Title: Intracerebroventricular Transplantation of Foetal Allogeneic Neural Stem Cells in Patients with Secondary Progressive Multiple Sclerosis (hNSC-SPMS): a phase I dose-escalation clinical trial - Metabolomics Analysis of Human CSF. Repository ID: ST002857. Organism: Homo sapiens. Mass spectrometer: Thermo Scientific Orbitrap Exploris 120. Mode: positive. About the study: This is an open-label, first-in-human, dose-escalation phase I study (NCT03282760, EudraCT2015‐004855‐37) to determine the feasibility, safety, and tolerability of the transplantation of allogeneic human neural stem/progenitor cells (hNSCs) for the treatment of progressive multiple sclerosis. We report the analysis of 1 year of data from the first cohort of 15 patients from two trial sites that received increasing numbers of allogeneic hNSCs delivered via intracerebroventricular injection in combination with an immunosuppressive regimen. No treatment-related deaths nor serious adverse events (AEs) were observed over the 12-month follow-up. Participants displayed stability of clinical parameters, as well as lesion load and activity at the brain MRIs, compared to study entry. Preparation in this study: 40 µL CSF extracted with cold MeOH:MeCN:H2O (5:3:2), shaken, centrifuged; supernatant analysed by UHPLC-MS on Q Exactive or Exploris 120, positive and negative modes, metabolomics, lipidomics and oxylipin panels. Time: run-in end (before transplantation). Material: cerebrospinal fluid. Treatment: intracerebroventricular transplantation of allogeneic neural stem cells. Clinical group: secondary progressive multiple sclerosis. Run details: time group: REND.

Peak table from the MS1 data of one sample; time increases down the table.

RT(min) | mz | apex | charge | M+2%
2.56 | 783.167 | 1.3e5 | 1 | 44
2.56 | 103.956 | 9.0e4 | - | -
2.56 | 399.214 | 5.2e4 | - | -
2.56 | 926.248 | 4.8e4 | 1 | 82
2.56 | 113.071 | 3.7e5 | - | -
2.56 | 375.251 | 3.2e5 | 1 | -
2.56 | 124.087 | 2.8e5 | - | -
2.56 | 392.314 | 2.6e5 | 1 | -
2.56 | 83.060 | 1.6e5 | - | -
2.56 | 493.043 | 1.3e5 | - | -
2.56 | 688.162 | 9.8e4 | 1 | 43
2.56 | 87.092 | 6.5e4 | - | -
2.56 | 373.295 | 5.2e4 | - | -
2.56 | 559.132 | 4.3e5 | - | -
2.56 | 781.188 | 3.7e5 | - | -
2.56 | 390.298 | 2.4e5 | 1 | -
2.56 | 431.068 | 2.0e5 | 1 | 24
2.56 | 363.251 | 2.0e5 | 1 | -
2.56 | 539.048 | 1.9e5 | 1 | -
2.56 | 783.187 | 1.6e5 | - | -
2.56 | 278.248 | 1.6e5 | - | -
2.56 | 637.109 | 1.6e5 | 1 | 25
2.56 | 693.118 | 1.2e5 | 1 | 34
2.56 | 561.129 | 1.1e5 | - | -
2.56 | 334.311 | 9.4e4 | - | -
2.56 | 503.356 | 7.7e4 | - | -
2.56 | 841.156 | 7.5e4 | - | -
2.56 | 523.183 | 6.6e4 | - | -
2.56 | 468.298 | 6.5e4 | - | -
2.56 | 370.331 | 5.3e4 | - | -
2.56 | 703.868 | 5.2e4 | - | -
2.56 | 375.306 | 5.0e4 | - | -
2.56 | 472.060 | 4.7e4 | - | -
2.56 | 368.316 | 4.6e4 | - | -
2.56 | 632.154 | 4.5e4 | - | -
2.57 | 459.329 | 1.4e5 | - | -
2.57 | 454.278 | 2.6e5 | - | -
2.58 | 415.303 | 4.3e5 | - | -
2.58 | 172.133 | 4.1e5 | - | -
2.58 | 443.240 | 2.3e5 | - | -
2.58 | 323.077 | 1.7e5 | - | -
2.58 | 355.070 | 7.9e5 | 1 | 17
2.58 | 322.078 | 6.2e5 | - | -
2.58 | 543.072 | 3.9e5 | - | -
2.58 | 341.266 | 2.7e5 | - | -
2.58 | 264.090 | 2.6e5 | - | -
2.58 | 300.061 | 2.6e5 | - | -
2.58 | 207.033 | 2.3e5 | - | -
2.58 | 174.040 | 1.6e5 | - | -
2.58 | 338.109 | 1.6e5 | - | -
2.58 | 375.095 | 1.6e5 | - | -
2.58 | 906.826 | 1.4e5 | - | -
2.58 | 382.044 | 9.9e4 | - | -
2.58 | 385.293 | 8.3e4 | - | -
2.58 | 324.075 | 8.2e4 | - | -
2.59 | 508.189 | 6.8e5 | 1 | -
2.59 | 168.055 | 6.4e5 | - | -
2.59 | 177.040 | 4.4e5 | - | -
2.59 | 150.044 | 3.7e5 | - | -
2.59 | 73.046 | 3.4e5 | - | -
2.59 | 621.089 | 3.2e5 | - | -
2.59 | 545.069 | 2.8e5 | - | -
2.59 | 301.059 | 2.8e5 | - | -
2.59 | 713.107 | 2.8e5 | 1 | -
2.59 | 191.071 | 2.7e5 | - | -
2.59 | 284.331 | 2.4e5 | - | -
2.59 | 488.873 | 2.1e5 | - | -
2.59 | 225.043 | 1.8e5 | - | -
2.59 | 469.083 | 1.8e5 | - | -
2.59 | 242.074 | 1.7e5 | - | -
2.59 | 283.048 | 1.6e5 | - | -
2.59 | 517.050 | 1.5e5 | - | -
2.59 | 359.029 | 1.3e5 | - | -
2.59 | 711.057 | 1.3e5 | - | -
2.59 | 556.860 | 1.2e5 | - | -
2.59 | 121.403 | 1.1e5 | - | -
2.59 | 842.155 | 1.1e5 | - | -
2.59 | 147.064 | 1.0e5 | - | -
2.59 | 141.959 | 9.4e4 | - | -
2.59 | 432.918 | 8.4e4 | - | -
2.59 | 484.151 | 3.7e5 | - | -
2.59 | 838.839 | 3.1e5 | - | -
2.59 | 282.051 | 1.5e5 | - | -
2.59 | 217.105 | 1.2e5 | - | -
2.59 | 82.048 | 8.8e4 | - | -
2.60 | 403.233 | 7.7e5 | - | -
2.60 | 770.851 | 3.2e5 | - | -
2.60 | 374.303 | 2.7e5 | - | -
2.60 | 140.068 | 2.4e5 | - | -
2.60 | 437.194 | 2.3e5 | 1 | -
2.60 | 285.242 | 2.6e5 | - | -
2.60 | 640.106 | 1.5e5 | - | -
2.60 | 220.116 | 1.3e5 | - | -
2.60 | 633.347 | 1.3e5 | - | -
2.60 | 784.188 | 5.3e4 | - | -
2.61 | 425.324 | 2.7e5 | - | -
2.61 | 325.235 | 1.5e5 | - | -
2.61 | 685.436 | 9.9e4 | - | -
2.61 | 737.503 | 9.6e4 | - | -
2.61 | 372.287 | 9.2e4 | - | -
2.61 | 555.176 | 5.8e4 | - | -
2.61 | 702.214 | 8.4e5 | 1 | 46
2.61 | 283.224 | 4.0e5 | - | -
2.61 | 561.111 | 3.5e5 | 1 | 28
2.61 | 413.090 | 1.1e5 | - | -
2.61 | 874.160 | 1.0e5 | 1 | 34
2.61 | 873.160 | 9.7e4 | - | -
2.61 | 556.156 | 9.7e4 | 1 | -
2.61 | 879.168 | 9.7e4 | 1 | 46
2.61 | 777.234 | 5.8e4 | - | -
2.61 | 270.279 | 5.8e5 | 1 | -
2.61 | 693.477 | 1.8e5 | 1 | -
2.61 | 446.285 | 1.5e5 | - | -
2.61 | 443.807 | 1.0e5 | - | -
2.61 | 712.165 | 6.6e4 | 1 | -
2.62 | 545.080 | 4.9e5 | 1 | 29
2.62 | 311.219 | 3.2e5 | - | -
2.62 | 121.966 | 1.9e5 | - | -
2.62 | 540.124 | 1.1e5 | 1 | 27
2.62 | 688.521 | 8.7e4 | 1 | -
2.62 | 523.097 | 6.9e4 | - | -
2.62 | 171.149 | 6.7e4 | - | -
2.62 | 727.143 | 6.5e4 | 1 | -
2.62 | 724.144 | 5.8e4 | - | -
2.62 | 679.419 | 1.7e5 | 1 | -
2.62 | 424.272 | 1.5e5 | 2 | -
2.62 | 199.169 | 9.4e4 | - | -
2.62 | 170.096 | 9.2e4 | - | -
2.62 | 424.312 | 5.2e4 | - | -
2.62 | 421.794 | 4.9e4 | - | -
2.63 | 613.148 | 3.1e5 | 1 | 28
2.63 | 649.450 | 3.0e5 | 1 | -
2.63 | 102.128 | 2.9e5 | - | -
2.63 | 657.112 | 1.9e5 | 1 | 26
2.63 | 447.101 | 1.8e5 | 1 | 12
2.63 | 658.206 | 1.6e5 | - | -
2.63 | 651.104 | 1.5e5 | - | -
2.63 | 89.507 | 1.4e5 | - | -
2.63 | 174.128 | 1.4e5 | - | -
2.63 | 644.495 | 1.4e5 | 1 | -
2.63 | 379.114 | 1.1e5 | - | -
2.63 | 103.956 | 1.0e5 | - | -
2.63 | 232.170 | 9.3e4 | - | -
2.63 | 645.094 | 5.3e4 | 1 | -
2.63 | 355.070 | 5.4e5 | - | -
2.63 | 711.128 | 3.3e5 | 1 | 46
2.63 | 600.468 | 2.5e5 | 1 | -
2.63 | 311.126 | 2.1e5 | - | -
2.63 | 373.081 | 2.0e5 | - | -
2.63 | 356.069 | 1.4e5 | - | -
2.63 | 123.964 | 1.2e5 | - | -
2.63 | 723.143 | 1.0e5 | - | -
2.63 | 395.277 | 7.1e4 | - | -
2.63 | 577.106 | 5.8e4 | - | -
2.63 | 105.954 | 5.8e4 | - | -
2.63 | 110.522 | 5.4e4 | - | -
2.63 | 572.151 | 5.4e4 | - | -
2.63 | 781.529 | 4.6e4 | - | -
2.63 | 583.076 | 4.5e4 | - | -
2.64 | 605.424 | 5.2e5 | 1 | 8
2.64 | 378.322 | 6.8e4 | - | -
2.64 | 706.210 | 6.3e4 | - | -
2.64 | 515.089 | 5.0e4 | - | -
2.64 | 783.167 | 4.4e5 | 1 | 66
2.64 | 423.308 | 2.2e5 | - | -
2.64 | 554.176 | 1.4e5 | - | -
2.64 | 632.154 | 9.1e4 | - | -
2.65 | 654.332 | 8.2e5 | 1 | 6
2.65 | 637.306 | 8.1e5 | 1 | 9
2.65 | 727.275 | 4.7e5 | 1 | 9
2.65 | 700.314 | 3.8e5 | 1 | 12
2.65 | 713.107 | 1.7e5 | 1 | -
2.65 | 682.364 | 1.6e5 | 1 | -
2.65 | 795.263 | 1.4e5 | 1 | -
2.65 | 147.984 | 1.1e5 | - | -
2.65 | 863.250 | 1.0e5 | - | -
2.65 | 778.212 | 8.6e4 | 1 | 63
2.65 | 116.144 | 5.4e4 | - | -
2.65 | 931.236 | 5.2e4 | - | -
2.65 | 561.398 | 8.0e5 | 1 | 7
2.65 | 556.442 | 3.6e5 | 1 | -
2.65 | 649.125 | 1.6e5 | 1 | 30
2.65 | 538.182 | 1.1e5 | 1 | 27
2.65 | 350.305 | 9.4e4 | - | -
2.65 | 656.227 | 8.8e4 | 1 | -
2.65 | 593.158 | 6.3e4 | 1 | -
2.65 | 611.169 | 4.5e4 | - | -
2.66 | 512.416 | 5.3e5 | 1 | 6
2.66 | 372.287 | 2.8e5 | 1 | -
2.66 | 100.112 | 7.1e4 | - | -
2.66 | 543.137 | 6.4e4 | - | -
2.66 | 83.060 | 4.0e5 | - | -
2.66 | 124.087 | 3.8e5 | - | -
2.66 | 87.092 | 2.6e5 | - | -
2.66 | 101.071 | 1.1e5 | - | -
2.66 | 154.990 | 1.0e5 | - | -
2.66 | 88.076 | 7.3e4 | - | -
2.66 | 165.113 | 5.0e4 | - | -
2.66 | 595.137 | 8.2e5 | 1 | 33
2.66 | 468.390 | 4.3e5 | 1 | -
2.66 | 657.112 | 3.5e5 | 1 | 30
2.66 | 651.104 | 3.4e5 | 1 | 36
2.66 | 613.148 | 3.1e5 | 1 | 34
2.66 | 658.206 | 2.3e5 | 1 | 33
2.66 | 430.389 | 1.4e5 | 1 | -
2.66 | 725.099 | 6.7e4 | - | -
2.67 | 926.249 | 1.0e5 | 1 | 62
2.67 | 931.205 | 5.2e5 | 1 | 69
2.67 | 254.248 | 3.2e5 | 1 | -
2.67 | 762.181 | 1.4e5 | 1 | 52
2.67 | 767.136 | 1.2e5 | 1 | 49
2.67 | 935.202 | 1.1e5 | - | -
2.68 | 548.301 | 5.5e5 | 1 | 8
2.68 | 531.274 | 3.7e5 | 1 | -
2.68 | 247.167 | 3.6e5 | - | -
2.68 | 576.332 | 3.0e5 | 1 | -
2.68 | 386.296 | 2.6e5 | - | -
2.68 | 424.363 | 2.4e5 | 1 | -
2.68 | 912.198 | 1.8e5 | 1 | 81
2.68 | 380.337 | 1.7e5 | 1 | -
2.68 | 605.424 | 1.7e5 | - | -
2.68 | 708.152 | 1.1e5 | - | -
2.68 | 363.311 | 6.4e4 | - | -
2.68 | 574.317 | 5.4e4 | - | -
2.68 | 633.116 | 4.8e4 | - | -
2.68 | 877.161 | 4.5e4 | 1 | -
2.68 | 545.080 | 6.3e5 | 1 | 28
2.68 | 427.303 | 4.9e5 | 1 | -
2.68 | 713.107 | 4.0e5 | 1 | 44
2.68 | 569.230 | 1.2e5 | - | -
2.68 | 745.154 | 1.2e5 | 1 | 45
2.68 | 348.287 | 8.7e4 | - | -
2.68 | 540.124 | 8.0e4 | - | -
2.68 | 213.142 | 7.5e4 | - | -
2.68 | 391.176 | 4.7e4 | - | -
2.69 | 763.084 | 5.9e5 | 1 | 39
2.69 | 340.357 | 3.2e5 | 1 | -
2.69 | 655.104 | 1.1e5 | 1 | -
2.69 | 690.141 | 9.7e4 | 1 | -
2.69 | 785.066 | 9.6e4 | 1 | -
2.69 | 717.079 | 8.7e4 | - | -
2.69 | 935.164 | 6.0e4 | 1 | 64
2.69 | 336.130 | 7.0e5 | 1 | 12
2.69 | 313.114 | 6.9e5 | - | -
2.69 | 135.003 | 3.6e5 | - | -
2.69 | 281.051 | 3.0e5 | - | -
2.69 | 118.086 | 2.2e5 | - | -
2.69 | 300.061 | 1.7e5 | - | -
2.69 | 561.111 | 1.6e5 | 1 | -
2.69 | 301.059 | 1.1e5 | - | -
2.69 | 314.113 | 9.6e4 | - | -
2.69 | 691.314 | 9.3e4 | - | -
2.69 | 228.232 | 8.0e4 | - | -
2.69 | 264.090 | 7.2e4 | - | -
2.69 | 338.109 | 6.4e4 | - | -
2.69 | 789.118 | 6.4e4 | 1 | 54
2.69 | 242.211 | 6.3e4 | - | -
2.69 | 857.106 | 6.2e4 | 1 | 61
2.69 | 282.051 | 5.7e4 | - | -
2.69 | 179.093 | 5.0e4 | - | -
2.70 | 427.246 | 4.8e5 | 1 | -
2.70 | 392.314 | 4.0e5 | 1 | -
2.70 | 835.124 | 3.8e5 | 1 | 48
2.70 | 322.078 | 2.9e5 | - | -
2.70 | 316.092 | 1.7e5 | - | -
2.70 | 773.074 | 1.6e5 | 1 | 52
2.70 | 317.090 | 1.2e5 | - | -
2.70 | 337.129 | 9.8e4 | - | -
2.70 | 465.280 | 6.8e4 | - | -
2.70 | 335.096 | 6.8e4 | - | -
2.70 | 115.073 | 6.3e4 | - | -
2.70 | 366.373 | 3.3e5 | 1 | -
2.70 | 397.293 | 1.7e5 | - | -
2.70 | 499.128 | 1.3e5 | - | -
2.70 | 518.375 | 1.2e5 | - | -
2.70 | 124.087 | 3.8e5 | - | -
2.70 | 83.060 | 3.3e5 | - | -
2.70 | 87.092 | 1.6e5 | - | -
2.70 | 228.196 | 1.2e5 | - | -
2.70 | 355.153 | 1.0e5 | - | -
2.70 | 356.069 | 6.9e4 | - | -
2.71 | 917.153 | 3.5e5 | 1 | 68
2.71 | 570.171 | 2.6e5 | 1 | -
2.71 | 635.148 | 1.4e5 | - | -
2.71 | 360.363 | 1.1e5 | - | -
2.71 | 521.118 | 9.2e4 | 1 | -
2.71 | 723.144 | 6.9e4 | 1 | -
2.71 | 915.196 | 6.6e4 | - | -
2.71 | 184.986 | 6.3e4 | - | -
2.71 | 473.345 | 7.3e5 | 1 | -
2.71 | 468.390 | 1.8e5 | - | -
2.71 | 553.100 | 1.6e5 | - | -
2.71 | 505.087 | 1.2e5 | 1 | 32
2.71 | 475.306 | 4.8e4 | - | -
2.72 | 113.071 | 4.4e5 | - | -
2.72 | 336.326 | 4.3e5 | 1 | -
2.72 | 163.098 | 7.5e4 | - | -
2.72 | 95.061 | 5.8e4 | - | -
2.72 | 141.102 | 5.1e4 | - | -
2.72 | 763.084 | 5.9e5 | 1 | 42
2.72 | 403.128 | 2.2e5 | - | -
2.72 | 655.104 | 1.7e5 | 1 | -
2.72 | 424.363 | 1.4e5 | - | -
2.72 | 695.097 | 1.0e5 | 1 | 48
2.72 | 420.154 | 1.0e5 | - | -
2.72 | 717.078 | 8.2e4 | - | -
2.72 | 453.293 | 5.3e4 | - | -
2.73 | 372.287 | 1.4e5 | 1 | -
2.73 | 690.141 | 1.2e5 | 1 | 36
2.73 | 311.256 | 8.1e4 | - | -
2.73 | 597.202 | 7.9e4 | - | -
2.73 | 785.066 | 7.8e4 | 1 | -
2.73 | 587.465 | 6.4e4 | - | -
2.73 | 263.237 | 6.2e5 | 1 | -
2.73 | 380.337 | 1.9e5 | 1 | -
2.73 | 245.226 | 1.3e5 | - | -
2.73 | 333.277 | 8.9e4 | - | -
2.73 | 363.311 | 5.7e4 | - | -
2.74 | 80.050 | 6.8e5 | - | -
2.74 | 431.280 | 7.4e4 | - | -
2.74 | 397.292 | 1.7e5 | 1 | -
2.74 | 319.284 | 1.0e5 | - | -
2.74 | 751.518 | 5.1e4 | 1 | -
2.75 | 621.078 | 1.9e5 | 1 | 37
2.75 | 495.291 | 1.1e5 | - | -
2.75 | 387.311 | 1.0e5 | - | -
2.75 | 840.158 | 8.4e4 | 1 | 69
2.75 | 158.096 | 8.3e4 | - | -
2.75 | 326.305 | 7.7e4 | - | -
2.75 | 304.300 | 6.1e4 | - | -
2.75 | 507.095 | 6.0e4 | 1 | -
2.76 | 348.287 | 3.3e5 | 1 | -
2.76 | 248.170 | 4.8e4 | - | -
2.76 | 845.113 | 2.7e5 | 1 | 54
2.76 | 785.147 | 2.3e5 | 1 | 45
2.76 | 783.187 | 9.2e4 | - | -
2.76 | 444.306 | 6.6e4 | - | -
2.76 | 780.192 | 4.8e4 | - | -
2.76 | 110.522 | 4.6e4 | - | -
2.77 | 540.890 | 3.5e5 | 1 | -
2.77 | 608.877 | 3.3e5 | - | -
2.77 | 663.466 | 1.9e5 | 1 | -
2.77 | 658.511 | 9.8e4 | 1 | -
2.77 | 707.492 | 8.7e4 | - | -
2.77 | 873.156 | 8.5e4 | - | -
2.77 | 702.537 | 4.6e4 | - | -
2.77 | 725.142 | 4.5e4 | 1 | -
2.77 | 380.277 | 8.9e4 | 1 | -
2.77 | 880.262 | 7.9e4 | 1 | 70
2.77 | 875.158 | 7.7e4 | 1 | -
2.78 | 427.246 | 2.2e5 | 1 | -
2.78 | 614.484 | 2.0e5 | 1 | -
2.78 | 874.158 | 7.6e4 | - | -
2.78 | 515.356 | 6.9e4 | - | -
2.78 | 636.149 | 5.7e4 | 1 | -
2.78 | 812.839 | 4.8e4 | - | -
2.78 | 124.087 | 4.3e5 | - | -
2.78 | 83.060 | 2.4e5 | - | -
2.78 | 87.092 | 1.8e5 | - | -
2.78 | 871.181 | 1.5e5 | 1 | 51
2.78 | 125.071 | 5.0e4 | - | -
2.79 | 702.214 | 4.4e5 | 1 | -
2.79 | 570.458 | 2.2e5 | 1 | -
2.79 | 447.185 | 1.7e5 | 1 | -
2.79 | 817.193 | 1.5e5 | - | -
2.79 | 818.193 | 1.3e5 | - | -
2.79 | 819.192 | 1.1e5 | - | -
2.79 | 716.230 | 1.0e5 | - | -
2.79 | 705.211 | 9.6e4 | 1 | -
2.79 | 722.186 | 9.2e4 | - | -
2.79 | 471.329 | 9.2e4 | - | -
2.79 | 799.162 | 7.0e4 | 1 | 60
2.79 | 561.111 | 6.7e4 | - | -
2.79 | 540.124 | 3.5e5 | 1 | 25
2.79 | 629.098 | 1.2e5 | 1 | -
2.79 | 565.082 | 1.1e5 | 1 | -
2.79 | 228.232 | 7.7e4 | - | -
2.79 | 583.093 | 5.4e4 | - | -
2.79 | 469.314 | 3.4e5 | 1 | -
2.79 | 523.098 | 2.5e5 | 1 | 22
2.79 | 613.067 | 1.3e5 | 1 | 19
2.79 | 549.073 | 6.0e4 | - | -
2.79 | 879.166 | 4.7e4 | 1 | 65
2.80 | 83.060 | 2.1e5 | - | -
2.80 | 697.076 | 6.2e4 | - | -
2.80 | 926.173 | 4.9e4 | - | -
2.80 | 216.923 | 6.9e5 | - | -
2.80 | 114.074 | 6.0e5 | - | -
2.80 | 401.075 | 5.7e5 | 1 | 14
2.80 | 429.089 | 5.1e5 | 1 | 22
2.80 | 391.091 | 4.8e5 | 1 | 16
2.80 | 135.003 | 4.2e5 | - | -
2.80 | 270.978 | 3.8e5 | - | -
2.80 | 473.115 | 3.8e5 | 1 | 23
2.80 | 619.440 | 3.5e5 | 1 | 7
2.80 | 467.124 | 3.0e5 | 1 | -
2.80 | 352.898 | 2.3e5 | - | -
2.80 | 218.920 | 2.3e5 | - | -
2.80 | 420.885 | 2.2e5 | - | -
2.80 | 73.047 | 1.9e5 | - | -
